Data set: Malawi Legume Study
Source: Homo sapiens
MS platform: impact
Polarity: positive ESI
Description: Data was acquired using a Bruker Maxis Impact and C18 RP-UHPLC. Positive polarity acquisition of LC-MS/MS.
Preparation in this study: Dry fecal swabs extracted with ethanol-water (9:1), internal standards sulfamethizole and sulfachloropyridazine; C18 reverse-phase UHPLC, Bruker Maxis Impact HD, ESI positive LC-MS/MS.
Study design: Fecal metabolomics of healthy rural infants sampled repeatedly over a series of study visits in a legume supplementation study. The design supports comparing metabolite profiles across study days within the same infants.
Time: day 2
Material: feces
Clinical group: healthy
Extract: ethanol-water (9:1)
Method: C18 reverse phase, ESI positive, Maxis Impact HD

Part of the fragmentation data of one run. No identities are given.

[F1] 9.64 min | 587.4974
135.011(0.01)
172.963(0.02)
181.082(0.02)
186.131(0.02)
216.922(0.02)
226.951(0.05)
245.243(0.02)
256.965(0.01)
263.241(0.02)
277.135(0.01)
292.864(0.02)
299.134(0.02)
311.279(0.01)
331.258(0.03)
352.803(0.02)
368.953(0.03)
389.271(0.02)
396.998(0.02)
450.750(0.01)
544.974(0.02)
584.398(0.02)
587.500(1.00)

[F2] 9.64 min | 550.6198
90.975(0.01)
147.119(0.01)
167.083(0.01)
211.052(0.01)
212.004(0.01)
215.143(0.01)
216.917(0.01)
243.949(0.01)
245.226(0.01)
262.992(0.01)
268.259(0.01)
280.227(0.01)
298.349(0.11)
299.347(0.01)
341.290(0.02)
349.870(0.01)
382.997(0.01)
485.439(0.01)
547.305(0.01)
547.487(0.02)
548.239(0.01)
550.627(1.00)

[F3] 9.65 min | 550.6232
135.115(0.03)
177.121(0.01)
211.142(0.01)
213.977(0.01)
215.141(0.01)
222.979(0.01)
226.953(0.01)
233.028(0.01)
253.966(0.01)
283.009(0.01)
298.349(0.07)
299.353(0.01)
308.202(0.01)
312.990(0.01)
337.097(0.01)
361.199(0.02)
381.157(0.02)
413.104(0.01)
493.092(0.01)
509.897(0.01)
547.370(0.01)
550.629(1.00)

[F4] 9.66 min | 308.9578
80.949(0.55)
90.981(1.00)
97.025(0.47)
106.950(0.49)
125.012(0.63)
145.076(0.49)
151.099(0.37)
153.055(0.78)
162.908(0.39)
175.952(0.41)
179.071(0.43)
181.955(0.53)
183.090(0.41)
195.975(0.65)
213.972(0.63)
235.127(0.39)
241.978(0.53)
263.240(0.63)
263.955(0.49)
290.935(0.49)
291.157(0.43)
307.191(0.55)

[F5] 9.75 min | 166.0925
80.946(0.03)
84.045(0.11)
123.090(0.05)
124.058(0.04)
124.086(1.00)
125.069(0.04)
148.088(0.05)

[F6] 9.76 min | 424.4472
85.029(0.24)
90.978(0.18)
129.095(0.06)
137.055(0.06)
139.117(0.05)
147.014(0.05)
171.005(0.05)
184.127(0.10)
195.103(0.05)
218.917(0.08)
256.262(0.05)
281.006(0.05)
286.991(0.05)
307.146(0.06)
336.667(0.05)
349.173(0.05)
355.910(0.05)
355.934(0.04)
384.368(0.05)
422.248(0.05)
422.330(0.05)
424.450(1.00)

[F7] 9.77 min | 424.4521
90.976(0.10)
145.049(0.02)
157.083(0.02)
193.075(0.03)
207.131(0.03)
217.054(0.03)
218.920(0.03)
222.951(0.02)
230.225(0.03)
240.154(0.03)
276.980(0.04)
288.939(0.03)
299.159(0.03)
322.158(0.03)
354.979(0.02)
355.153(0.04)
366.142(0.03)
380.407(0.03)
381.225(0.02)
402.925(0.02)
408.385(0.04)
424.449(1.00)

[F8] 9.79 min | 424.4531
85.028(0.11)
90.978(0.14)
91.980(0.06)
109.043(0.08)
128.056(0.09)
144.102(0.08)
200.205(0.08)
218.913(0.08)
237.139(0.06)
253.145(0.06)
256.267(0.06)
264.827(0.06)
273.154(0.06)
273.198(0.13)
288.155(0.10)
298.307(0.06)
367.296(0.10)
421.219(0.06)
422.123(0.07)
422.219(0.12)
422.435(0.06)
424.454(1.00)

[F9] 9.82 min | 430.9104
90.977(0.38)
106.965(0.06)
136.084(0.05)
158.966(0.24)
177.098(0.06)
184.890(0.08)
193.085(0.05)
226.905(0.05)
226.952(1.00)
227.956(0.05)
235.978(0.08)
263.052(0.05)
264.996(0.05)
267.074(0.06)
267.269(0.06)
275.065(0.07)
294.944(0.06)
297.122(0.06)
385.840(0.06)
428.299(0.10)
429.274(0.21)
429.328(0.08)

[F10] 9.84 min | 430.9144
90.976(0.20)
117.959(0.05)
118.977(0.06)
141.170(0.07)
158.965(0.20)
163.108(0.06)
165.054(0.06)
165.089(0.06)
191.001(0.04)
193.990(0.04)
198.018(0.05)
226.951(1.00)
228.073(0.05)
293.097(0.04)
294.933(0.07)
295.903(0.06)
305.244(0.04)
382.963(0.05)
403.105(0.05)
428.254(0.04)
428.364(0.05)
429.299(0.19)

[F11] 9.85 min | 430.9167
80.955(0.08)
87.976(0.07)
90.977(0.53)
135.118(0.06)
158.965(0.24)
160.971(0.06)
184.888(0.10)
190.906(0.07)
206.114(0.09)
226.953(1.00)
227.964(0.06)
233.160(0.08)
267.859(0.06)
347.935(0.08)
365.022(0.06)
384.221(0.08)
385.004(0.06)
428.309(0.10)
428.382(0.12)
429.278(0.11)
429.319(0.12)
429.371(0.10)

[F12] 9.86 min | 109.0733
80.939(0.06)
109.076(1.00)

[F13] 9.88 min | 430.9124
87.976(0.05)
90.976(0.31)
158.964(0.45)
159.965(0.08)
161.017(0.06)
175.949(0.06)
180.915(0.12)
184.891(0.06)
197.025(0.06)
218.923(0.08)
222.982(0.05)
226.914(0.06)
226.951(1.00)
250.878(0.05)
260.961(0.05)
311.143(0.05)
313.101(0.06)
331.304(0.06)
361.083(0.05)
429.276(0.27)
429.323(0.20)
429.378(0.06)

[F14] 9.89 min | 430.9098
90.977(0.33)
158.964(0.21)
159.965(0.06)
184.864(0.05)
184.885(0.12)
200.989(0.06)
219.076(0.06)
226.951(1.00)
227.970(0.09)
248.170(0.05)
258.012(0.06)
270.952(0.06)
298.975(0.06)
304.993(0.07)
320.870(0.05)
366.255(0.06)
428.363(0.07)
429.161(0.06)
429.213(0.06)
429.285(0.17)
429.317(0.10)
429.353(0.11)

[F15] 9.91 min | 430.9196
85.027(0.08)
90.978(0.30)
123.045(0.05)
140.974(0.06)
156.992(0.06)
158.961(0.25)
162.042(0.06)
163.116(0.07)
216.028(0.06)
226.953(1.00)
296.980(0.06)
318.871(0.06)
326.999(0.08)
362.919(0.08)
363.002(0.09)
373.073(0.08)
399.162(0.08)
428.236(0.06)
428.308(0.21)
429.245(0.06)
429.286(0.11)
429.320(0.19)

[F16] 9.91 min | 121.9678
94.064(0.09)
121.966(1.00)

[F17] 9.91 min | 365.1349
90.977(1.00)
123.048(0.13)
126.024(0.06)
158.965(0.54)
182.155(0.11)
184.891(0.13)
200.027(0.08)
226.954(0.62)
227.079(0.09)
227.949(0.07)
237.073(0.09)
242.141(0.06)
255.143(0.09)
263.165(0.07)
266.120(0.11)
284.959(0.06)
305.171(0.08)
326.873(0.08)
337.219(0.08)
362.688(0.09)
363.009(0.10)
363.172(0.12)

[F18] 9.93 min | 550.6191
80.946(0.16)
90.972(0.21)
95.086(0.16)
226.951(0.44)
258.012(0.14)
287.184(0.15)
296.341(0.22)
297.341(0.16)
298.347(1.00)
299.355(0.36)
324.281(0.15)
342.107(0.18)
376.219(0.20)
403.126(0.15)
482.885(0.14)
483.019(0.16)
516.521(0.19)
530.356(0.14)
531.545(0.16)
534.528(0.14)
547.449(0.26)
547.564(0.26)

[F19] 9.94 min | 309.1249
90.978(1.00)
102.067(0.52)
119.084(0.52)
122.071(0.45)
135.033(0.45)
140.903(0.43)
140.976(0.55)
154.045(0.43)
172.979(0.98)
175.029(0.55)
221.119(0.45)
242.042(0.64)
243.040(0.38)
244.979(0.57)
253.110(0.79)
264.242(0.43)
270.270(0.64)
305.868(0.43)
307.085(0.50)
307.165(1.00)
307.273(0.43)

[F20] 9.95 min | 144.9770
117.980(0.01)
121.966(1.00)
122.966(0.05)
123.964(0.03)
131.962(0.13)

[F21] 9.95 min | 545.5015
137.066(0.11)
158.966(0.09)
216.927(0.11)
226.956(0.37)
251.085(0.10)
263.957(0.09)
271.966(0.12)
293.912(0.15)
296.333(0.17)
298.348(0.21)
299.347(0.12)
310.997(0.09)
331.935(0.10)
343.222(0.09)
376.938(0.10)
411.195(0.11)
469.217(0.09)
505.992(0.09)
528.557(0.09)
529.378(0.12)
543.579(0.17)
545.504(1.00)

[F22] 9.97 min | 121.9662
120.962(0.14)
121.946(0.16)
121.967(1.00)
122.068(0.30)
122.096(0.94)

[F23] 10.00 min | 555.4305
85.100(0.10)
90.977(0.11)
135.001(0.07)
137.045(0.08)
184.894(0.15)
273.179(0.10)
282.280(0.09)
297.274(0.09)
299.197(0.22)
301.209(0.09)
320.851(0.07)
327.229(0.17)
356.107(0.07)
472.987(0.09)
551.624(0.24)
552.456(0.15)
552.635(0.53)
552.760(0.09)
553.347(0.13)
553.659(0.11)
553.842(0.15)
555.439(1.00)

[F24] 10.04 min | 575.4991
90.980(0.04)
106.969(0.04)
135.004(0.04)
197.953(0.04)
226.939(0.04)
234.894(0.04)
263.954(0.04)
307.980(0.04)
329.161(0.03)
336.924(0.05)
347.287(0.04)
358.318(0.04)
393.981(0.05)
406.296(0.04)
426.143(0.04)
519.257(0.04)
573.286(0.05)
573.339(0.10)
573.383(0.08)
573.510(0.05)
573.578(0.06)
575.501(1.00)

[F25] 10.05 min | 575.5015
83.083(0.07)
170.032(0.08)
200.952(0.24)
226.957(0.08)
243.008(0.07)
279.123(0.07)
300.975(0.07)
312.053(0.06)
323.149(0.08)
340.923(0.09)
343.899(0.06)
347.294(0.06)
370.001(0.06)
395.194(0.07)
408.981(0.09)
508.000(0.06)
522.844(0.07)
527.358(0.07)
527.409(0.08)
539.019(0.06)
573.365(0.18)
575.500(1.00)

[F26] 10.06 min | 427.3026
85.028(0.20)
90.976(0.33)
137.057(0.07)
153.880(0.10)
158.965(0.27)
185.186(0.05)
190.051(0.08)
190.902(0.11)
209.068(0.07)
222.976(0.07)
225.007(0.05)
226.951(0.28)
259.045(0.06)
263.164(0.05)
299.145(0.10)
301.964(0.06)
382.889(0.06)
425.149(0.07)
427.306(1.00)

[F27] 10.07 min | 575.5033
91.067(0.06)
97.065(0.07)
132.977(0.08)
149.136(0.11)
181.086(0.08)
187.015(0.07)
195.966(0.11)
200.954(0.11)
226.951(0.07)
232.181(0.06)
233.063(0.07)
244.027(0.06)
244.123(0.07)
253.973(0.08)
327.193(0.08)
332.747(0.08)
358.986(0.06)
406.933(0.09)
528.358(0.07)
573.353(0.15)
573.445(0.07)
575.501(1.00)

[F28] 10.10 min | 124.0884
83.060(0.01)
124.087(1.00)

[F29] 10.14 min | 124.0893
83.061(0.03)
107.056(0.01)
124.087(1.00)

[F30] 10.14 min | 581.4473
90.968(0.11)
123.079(0.12)
175.023(0.10)
195.966(0.22)
226.952(0.14)
243.938(0.11)
299.200(0.11)
301.210(0.37)
311.304(0.10)
325.213(0.70)
326.213(0.16)
399.934(0.10)
413.999(0.09)
443.155(0.14)
461.270(0.10)
535.924(0.10)
564.703(0.10)
578.658(0.31)
579.306(0.13)
579.355(0.13)
579.463(0.09)
581.451(1.00)

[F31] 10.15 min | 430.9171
90.976(0.32)
155.964(0.05)
156.090(0.05)
158.964(0.29)
165.090(0.06)
176.978(0.06)
218.924(0.09)
224.949(0.07)
226.951(1.00)
228.949(0.06)
292.956(0.06)
299.123(0.06)
300.987(0.07)
361.039(0.09)
362.936(0.08)
363.081(0.08)
364.970(0.09)
382.229(0.07)
386.991(0.06)
428.310(0.08)
429.229(0.18)
429.291(0.40)

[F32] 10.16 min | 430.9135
90.975(0.22)
132.988(0.09)
158.966(0.17)
205.123(0.05)
215.028(0.06)
221.109(0.05)
226.952(1.00)
227.953(0.12)
253.877(0.05)
255.124(0.07)
293.138(0.05)
293.850(0.06)
311.162(0.05)
319.059(0.06)
321.140(0.07)
329.749(0.05)
336.996(0.05)
363.159(0.06)
428.306(0.13)
429.122(0.08)
429.281(0.28)
429.312(0.13)

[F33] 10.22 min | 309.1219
90.977(1.00)
104.005(0.30)
105.001(0.46)
135.004(0.36)
152.964(0.43)
174.015(0.26)
195.971(0.56)
242.924(0.28)
249.124(0.44)
251.136(0.34)
253.159(0.30)
262.873(0.31)
271.140(0.44)
307.154(0.57)

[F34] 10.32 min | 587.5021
87.969(0.15)
176.046(0.12)
196.975(0.11)
212.169(0.15)
213.977(0.12)
226.953(0.18)
237.975(0.12)
256.964(0.10)
282.281(0.22)
299.135(0.11)
300.960(0.15)
324.936(0.10)
380.993(0.13)
420.882(0.11)
421.983(0.12)
467.986(0.11)
519.984(0.12)
554.363(0.13)
584.354(0.11)
584.719(0.11)
585.472(0.12)
587.496(1.00)

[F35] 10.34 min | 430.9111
85.027(0.04)
90.962(0.03)
90.977(0.19)
122.035(0.04)
158.967(0.36)
161.198(0.04)
177.159(0.03)
184.888(0.03)
198.996(0.04)
216.936(0.05)
223.950(0.03)
226.952(1.00)
227.951(0.04)
262.995(0.05)
285.989(0.04)
355.115(0.04)
360.097(0.04)
365.069(0.04)
428.300(0.09)
429.242(0.04)
429.290(0.12)
429.374(0.04)

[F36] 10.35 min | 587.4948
90.980(0.04)
195.971(0.06)
207.096(0.05)
214.969(0.03)
223.948(0.03)
226.952(0.04)
284.905(0.03)
286.988(0.04)
287.081(0.05)
290.993(0.03)
305.251(0.06)
306.250(0.03)
312.954(0.04)
318.997(0.03)
347.182(0.03)
383.007(0.04)
434.956(0.03)
473.995(0.06)
517.023(0.05)
519.162(0.03)
585.486(0.05)
587.497(1.00)

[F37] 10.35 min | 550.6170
125.023(0.08)
140.974(0.10)
156.954(0.11)
183.116(0.13)
226.951(0.16)
227.957(0.10)
230.906(0.10)
236.119(0.08)
251.244(0.09)
286.243(0.09)
293.930(0.08)
296.317(0.15)
298.346(1.00)
299.346(0.19)
351.269(0.10)
413.251(0.12)
436.944(0.10)
500.557(0.08)
510.998(0.08)
534.565(0.10)
548.364(0.10)
548.591(0.11)

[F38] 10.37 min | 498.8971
85.021(0.07)
87.044(0.14)
90.971(0.07)
125.976(0.07)
133.978(0.11)
158.966(0.30)
170.029(0.08)
226.950(1.00)
227.956(0.07)
228.954(0.07)
274.080(0.09)
292.128(0.08)
294.943(0.12)
295.898(0.09)
313.205(0.07)
362.939(0.07)
385.872(0.08)
413.262(0.07)
430.912(0.09)
432.994(0.14)
495.554(0.08)
497.272(0.16)

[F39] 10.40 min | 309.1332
90.978(0.11)
125.024(0.10)
147.013(0.05)
154.029(0.07)
155.071(0.11)
172.957(0.08)
173.973(0.08)
175.036(0.05)
184.889(0.06)
195.972(0.09)
240.953(0.06)
241.040(0.06)
251.130(0.06)
263.960(0.05)
267.252(0.05)
281.156(0.05)
307.113(0.07)
309.131(1.00)

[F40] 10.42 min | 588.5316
90.969(0.01)
158.965(0.01)
216.920(0.01)
252.024(0.02)
253.930(0.02)
273.199(0.01)
297.190(0.01)
303.951(0.01)
305.251(0.03)
319.105(0.01)
352.895(0.01)
378.274(0.01)
386.979(0.01)
475.396(0.01)
514.378(0.02)
550.514(0.01)
569.278(0.01)
571.548(0.01)
574.558(0.01)
586.325(0.01)
586.891(0.02)
588.530(1.00)

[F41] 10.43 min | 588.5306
169.024(0.01)
205.045(0.01)
216.926(0.01)
226.954(0.01)
234.125(0.01)
271.160(0.01)
282.283(0.01)
305.248(0.02)
306.234(0.01)
315.962(0.01)
334.806(0.01)
386.972(0.01)
433.255(0.01)
455.157(0.01)
468.288(0.01)
541.505(0.01)
559.505(0.01)
584.311(0.01)
586.037(0.01)
586.398(0.01)
586.679(0.01)
588.529(1.00)

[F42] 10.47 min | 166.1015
83.058(0.04)
109.078(0.02)
122.081(0.04)
124.087(1.00)
124.132(0.04)
125.070(0.05)
125.088(0.09)
148.090(0.02)
150.082(0.02)
166.098(0.72)

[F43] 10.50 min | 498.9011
90.976(0.26)
158.964(0.68)
184.010(0.09)
184.888(0.07)
215.049(0.09)
226.951(1.00)
227.958(0.08)
238.084(0.07)
257.212(0.07)
279.025(0.06)
294.940(0.07)
308.132(0.16)
309.165(0.07)
319.124(0.11)
346.084(0.06)
358.096(0.06)
372.975(0.07)
409.076(0.08)
433.005(0.07)
495.579(0.07)
497.268(0.15)
497.379(0.08)
